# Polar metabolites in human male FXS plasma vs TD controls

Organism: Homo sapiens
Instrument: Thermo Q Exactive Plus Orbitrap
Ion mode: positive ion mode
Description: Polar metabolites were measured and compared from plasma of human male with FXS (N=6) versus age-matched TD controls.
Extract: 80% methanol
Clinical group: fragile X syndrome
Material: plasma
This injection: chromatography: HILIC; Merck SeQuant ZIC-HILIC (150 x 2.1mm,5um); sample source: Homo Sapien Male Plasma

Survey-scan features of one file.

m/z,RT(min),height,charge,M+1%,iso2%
105.102,7.09,7.5e6,-,-,-
163.109,7.09,2.8e6,-,-,-
102.092,7.09,1.8e6,-,-,-
212.999,7.12,5.0e5,-,-,-
103.039,7.14,1.1e6,-,-,-
162.123,7.14,1.0e6,-,-,-
162.097,7.14,5.5e5,-,-,-
162.177,7.16,5.4e5,-,-,-
160.133,7.19,2.2e7,1,9,3
146.117,7.19,1.3e7,1,9,-
144.102,7.19,2.2e6,-,-,-
74.097,7.21,6.2e6,-,-,-
123.055,7.21,3.4e6,-,-,-
175.108,7.21,2.8e6,1,7,-
166.053,7.24,9.3e5,-,-,-
123.055,7.31,4.1e6,-,-,-
74.097,7.33,6.0e6,-,-,-
140.118,7.33,1.6e6,-,-,-
196.060,7.33,5.9e5,-,-,-
104.107,7.38,3.9e6,-,-,-
194.102,7.38,3.2e6,1,8,-
191.102,7.38,2.5e6,1,8,-
259.092,7.38,1.5e6,1,12,-
252.144,7.38,8.1e5,-,-,-
276.195,7.38,7.7e5,1,23,-
136.062,7.40,6.8e6,-,-,-
123.055,7.40,4.2e6,-,-,-
116.071,7.40,1.4e6,-,-,-
168.069,7.40,8.3e5,-,-,-
139.123,7.40,7.4e5,1,12,-
276.144,7.40,6.5e5,1,13,-
212.095,7.43,3.5e7,1,7,1
122.081,7.43,9.5e6,-,-,-
168.077,7.43,5.5e5,-,-,-
262.128,7.47,7.3e5,1,11,-
214.091,7.50,1.6e6,-,-,-
158.154,7.50,5.7e5,1,13,-
90.055,7.57,8.3e5,-,-,-
252.107,7.59,5.7e5,-,-,-
188.103,7.59,5.4e5,1,9,-
174.087,7.64,9.4e5,1,10,-
205.068,7.64,5.8e5,-,-,-
205.082,7.64,5.5e5,-,-,-
74.097,7.69,5.9e6,-,-,-
124.087,7.69,2.2e6,-,-,-
235.092,7.69,1.7e6,1,10,-
86.097,7.69,9.4e5,-,-,-
140.118,7.71,2.7e6,-,-,-
87.092,7.71,1.7e6,-,-,-
152.118,7.71,1.0e6,-,-,-
203.175,7.71,1.0e6,-,-,-
212.139,7.71,8.1e5,-,-,-
72.081,7.76,1.7e6,1,6,-
95.061,7.76,1.5e6,-,-,-
127.087,7.76,1.4e6,1,10,-
156.042,7.76,8.0e5,-,-,-
231.134,7.76,5.7e5,-,-,-
120.066,7.78,9.1e6,1,5,-
102.055,7.78,2.3e6,1,5,-
83.061,7.78,1.6e6,-,-,-
195.113,7.78,9.5e5,-,-,-
132.065,7.78,7.6e5,-,-,-
104.107,7.81,3.2e6,-,-,-
157.074,7.81,1.2e6,-,-,-
141.102,7.81,1.1e6,1,8,-
213.123,7.81,7.0e5,-,-,-
156.070,7.81,6.2e5,-,-,-
177.102,7.81,5.5e5,-,-,-
250.093,7.81,5.1e5,-,-,-
110.071,7.83,3.9e7,1,5,-
88.076,7.83,1.1e7,-,-,-
105.102,7.83,9.7e6,1,5,-
106.086,7.83,8.1e6,-,-,-
95.061,7.83,2.4e6,-,-,-
250.051,7.83,2.3e6,1,7,9
74.061,7.83,2.3e6,-,-,-
114.066,7.83,1.6e6,-,-,-
126.103,7.83,1.5e6,1,9,-
93.045,7.83,1.4e6,-,-,-
112.087,7.83,1.2e6,-,-,-
156.077,7.85,1.1e8,1,0,1
157.080,7.85,7.7e6,1,2,-
162.097,7.85,4.5e6,-,-,-
72.081,7.85,1.6e6,1,6,-
115.088,7.85,1.1e6,-,-,-
178.058,7.88,5.5e6,1,6,2
111.055,7.90,5.4e6,1,6,-
104.118,7.90,4.6e6,-,-,-
87.092,7.90,2.5e6,1,5,-
83.061,7.90,2.3e6,-,-,-
220.108,7.90,9.1e5,-,-,-
166.097,7.90,8.2e5,-,-,-
238.118,7.90,7.4e5,-,-,-
114.103,7.90,7.1e5,-,-,-
144.113,7.90,6.4e5,-,-,-
132.066,7.93,7.6e6,-,-,-
133.074,7.93,3.9e6,-,-,-
72.081,7.93,1.9e6,-,-,-
70.066,7.93,5.8e5,-,-,-
132.077,7.97,3.8e8,1,0,-
133.080,7.97,1.7e7,1,2,-
114.066,7.97,1.1e7,1,4,-
170.032,7.97,1.0e6,-,-,-
296.066,7.97,5.2e5,-,-,-
90.055,8.00,1.6e7,1,3,1
258.110,8.00,4.8e6,1,10,-
133.074,8.00,4.3e6,1,5,-
83.061,8.02,5.7e6,1,4,-
104.107,8.02,5.6e6,-,-,-
136.048,8.02,2.7e6,-,-,-
154.058,8.02,2.0e6,-,-,-
132.072,8.02,2.0e6,-,-,-
280.092,8.02,1.4e6,1,9,-
116.107,8.02,8.9e5,-,-,-
202.097,8.02,7.3e5,-,-,-
343.164,8.02,6.4e5,-,-,-
965.490,8.02,6.4e5,3,93,-
127.087,8.04,1.5e6,-,-,-
203.052,8.04,1.4e6,-,-,-
156.042,8.04,1.1e6,-,-,-
140.068,8.04,7.9e5,-,-,-
230.150,8.04,6.9e5,-,-,-
129.066,8.07,3.8e7,1,5,1
234.077,8.07,5.1e6,1,8,6
230.095,8.07,2.2e6,1,12,5
132.073,8.07,9.4e5,-,-,-
252.077,8.07,8.6e5,-,-,-
309.129,8.07,7.8e5,-,-,-
979.718,8.07,5.7e5,-,-,-
965.378,8.07,5.2e5,3,106,-
84.045,8.09,1.0e7,-,-,-
105.102,8.09,9.2e6,-,-,-
104.118,8.09,4.4e6,-,-,-
217.129,8.11,6.2e5,-,-,-
130.044,8.11,5.1e5,-,-,-
169.058,8.14,1.1e7,1,7,-
151.048,8.14,2.5e6,-,-,-
229.118,8.14,1.9e6,1,11,-
152.032,8.14,1.4e6,-,-,-
126.022,8.16,2.6e6,-,-,-
153.066,8.16,7.8e5,-,-,-
280.186,8.16,7.4e5,-,-,-
211.107,8.16,5.0e5,-,-,-
126.103,8.19,1.0e6,-,-,-
130.050,8.21,1.2e8,1,6,1
147.076,8.21,1.2e8,1,0,1
84.045,8.21,2.8e7,1,5,-
171.076,8.21,2.7e6,1,9,-
101.071,8.21,2.6e6,1,5,-
146.081,8.21,6.5e5,-,-,-
148.080,8.23,6.5e6,1,2,-
148.073,8.23,1.0e6,-,-,-
128.071,8.23,5.6e5,-,-,-
88.076,8.26,9.3e6,1,5,-
86.060,8.30,1.4e6,-,-,-
239.063,8.30,1.0e6,-,-,-
365.105,8.30,9.5e5,-,-,-
194.129,8.30,5.3e5,-,-,-
138.102,8.33,2.1e6,-,-,-
133.061,8.33,2.0e6,-,-,-
217.082,8.35,1.0e7,1,9,1
136.062,8.35,3.8e6,-,-,-
189.087,8.35,2.0e6,1,8,-
177.087,8.35,7.0e5,-,-,-
547.119,8.38,5.0e5,-,-,-
132.065,8.45,2.9e6,-,-,-
219.097,8.47,5.0e5,-,-,-
328.081,8.49,9.8e5,-,-,-
139.018,8.52,1.7e6,-,-,-
287.055,8.52,1.4e6,1,8,-
410.018,8.52,8.0e5,-,-,-
293.097,8.54,3.3e8,1,11,2
331.044,8.54,1.7e8,1,11,2
661.081,8.54,1.9e7,1,21,6
160.060,8.54,1.1e7,1,7,-
132.065,8.54,4.6e6,1,6,-
496.063,8.54,4.4e6,2,48,-
349.055,8.54,4.2e6,1,13,-
335.037,8.54,3.9e6,1,11,-
645.104,8.54,1.8e6,1,35,18
97.992,8.54,1.3e6,-,-,-
247.092,8.54,1.3e6,-,-,-
371.074,8.54,1.2e6,-,-,-
353.026,8.54,1.2e6,1,19,-
73.453,8.54,9.1e5,-,-,-
826.100,8.54,7.8e5,2,69,-
661.582,8.54,6.8e5,-,-,-
73.274,8.54,6.8e5,-,-,-
350.018,8.54,6.1e5,-,-,-
114.055,8.54,5.5e5,-,-,-
372.071,8.56,1.2e7,1,15,3
315.067,8.56,1.0e7,1,18,14
88.076,8.56,2.9e6,-,-,-
991.118,8.56,9.2e5,1,34,-
665.074,8.56,6.4e5,1,29,-
106.050,8.63,1.2e6,-,-,-
102.055,8.66,6.7e5,-,-,-
315.079,8.68,1.5e7,1,10,2
148.060,8.68,6.2e6,1,6,-
118.061,8.71,2.8e6,1,4,-
176.103,8.78,1.1e7,1,6,1
74.097,8.78,5.1e6,-,-,-
159.076,8.80,1.2e7,1,7,-
317.056,8.80,2.0e6,1,11,-
113.071,8.80,1.3e6,-,-,-
355.011,8.80,1.1e6,1,11,57
88.076,8.83,5.6e6,-,-,-
115.087,8.83,5.5e5,-,-,-
198.085,8.85,6.5e5,-,-,-
105.102,8.87,6.3e6,-,-,-
162.112,8.90,5.0e5,-,-,-
276.119,9.04,1.7e6,1,13,-
298.052,9.07,1.6e6,1,9,8
105.102,9.11,1.0e7,-,-,-
74.097,9.19,6.1e6,-,-,-
105.102,9.23,1.1e7,-,-,-
140.118,9.23,1.1e6,-,-,-
126.103,9.23,6.9e5,-,-,-
250.051,9.26,5.4e5,-,-,-
241.031,9.31,6.1e6,1,6,9
263.013,9.31,1.2e6,1,7,9
234.077,9.31,5.0e5,-,-,-
74.097,9.33,5.9e6,-,-,-
114.103,9.33,7.2e5,-,-,-
106.106,9.33,5.6e5,-,-,-
104.118,9.35,2.3e6,-,-,-
87.092,9.35,1.3e6,-,-,-
145.133,9.38,6.2e5,-,-,-
88.076,9.40,1.1e7,-,-,-
105.102,9.64,1.2e7,-,-,-
126.103,9.67,5.5e5,-,-,-
104.107,9.69,5.4e6,-,-,-
88.076,9.76,1.2e7,1,5,-
127.087,9.79,5.5e5,-,-,-
105.102,9.81,1.2e7,-,-,-
104.107,9.93,5.5e7,1,0,-
105.110,9.93,3.2e6,1,4,-
70.066,9.96,5.2e5,-,-,-
88.076,10.00,1.1e7,-,-,-
175.144,10.36,6.8e5,-,-,-
88.076,10.46,1.0e7,-,-,-
203.150,10.56,4.6e6,1,10,-
123.055,10.84,4.2e6,-,-,-
293.097,10.84,2.8e6,1,11,-
105.102,11.04,8.1e6,-,-,-
88.076,11.11,9.4e6,-,-,-
105.102,11.28,9.3e6,-,-,-
189.159,11.33,1.7e6,1,10,-
88.076,11.35,1.0e7,-,-,-
116.071,11.47,5.9e6,1,6,-
133.097,11.47,5.6e6,1,5,-
115.087,11.47,2.3e6,1,6,-
70.066,11.47,9.4e5,1,8,-
74.097,11.49,5.6e6,-,-,-
74.097,11.59,6.0e6,-,-,-
88.076,11.76,1.0e7,-,-,-
127.087,11.78,5.2e5,-,-,-
105.102,11.88,1.1e7,-,-,-
161.128,11.88,1.1e6,1,9,-
88.076,11.90,1.2e7,-,-,-
74.097,11.90,6.4e6,-,-,-
88.076,12.00,1.1e7,-,-,-
127.086,12.03,5.1e5,-,-,-
127.087,12.27,5.4e5,-,-,-
84.081,12.51,5.0e6,1,6,-
127.087,12.51,5.4e5,-,-,-
147.113,12.53,1.4e7,1,7,-
130.086,12.53,1.0e7,1,7,-
191.102,12.53,6.1e5,-,-,-
129.102,12.56,7.8e5,1,8,-
123.055,12.58,4.6e6,-,-,-
88.076,12.60,1.1e7,-,-,-
105.102,12.63,1.0e7,-,-,-
137.071,12.65,6.4e5,-,-,-
88.076,12.68,1.1e7,-,-,-
74.097,12.70,6.5e6,-,-,-
127.086,12.70,5.3e5,-,-,-
74.097,12.75,5.7e6,-,-,-
127.087,12.85,5.2e5,-,-,-
88.076,12.97,1.1e7,-,-,-
175.119,13.04,2.1e7,1,6,-
74.097,13.04,6.4e6,-,-,-
181.139,13.06,1.5e6,-,-,-
105.102,13.16,9.4e6,-,-,-
127.087,13.45,5.2e5,-,-,-
130.109,13.47,1.9e7,1,5,-
131.118,13.47,7.0e5,-,-,-
189.134,13.54,6.1e5,1,7,-
105.102,13.57,6.7e6,-,-,-
74.097,13.67,6.3e6,-,-,-
127.087,13.67,5.1e5,-,-,-
105.102,13.81,8.3e6,-,-,-
88.076,13.98,1.0e7,-,-,-
105.102,13.98,8.6e6,-,-,-
88.076,14.03,9.2e6,-,-,-
105.102,14.12,9.0e6,-,-,-
127.087,14.22,5.2e5,-,-,-
74.097,14.24,6.1e6,-,-,-
127.087,14.51,5.2e5,-,-,-
74.097,14.56,6.6e6,-,-,-
105.102,14.70,8.9e6,-,-,-
74.097,14.82,6.9e6,-,-,-
74.097,15.04,6.9e6,-,-,-
127.087,15.09,5.5e5,-,-,-
105.102,15.28,9.3e6,-,-,-
74.097,15.50,6.6e6,-,-,-
127.087,15.50,5.4e5,1,7,-
105.102,15.55,9.1e6,-,-,-
74.097,15.55,7.4e6,-,-,-
105.102,15.62,8.6e6,-,-,-
127.087,15.69,5.3e5,-,-,-
105.102,15.77,8.9e6,-,-,-
105.102,15.98,8.8e6,-,-,-
127.087,16.18,5.5e5,-,-,-
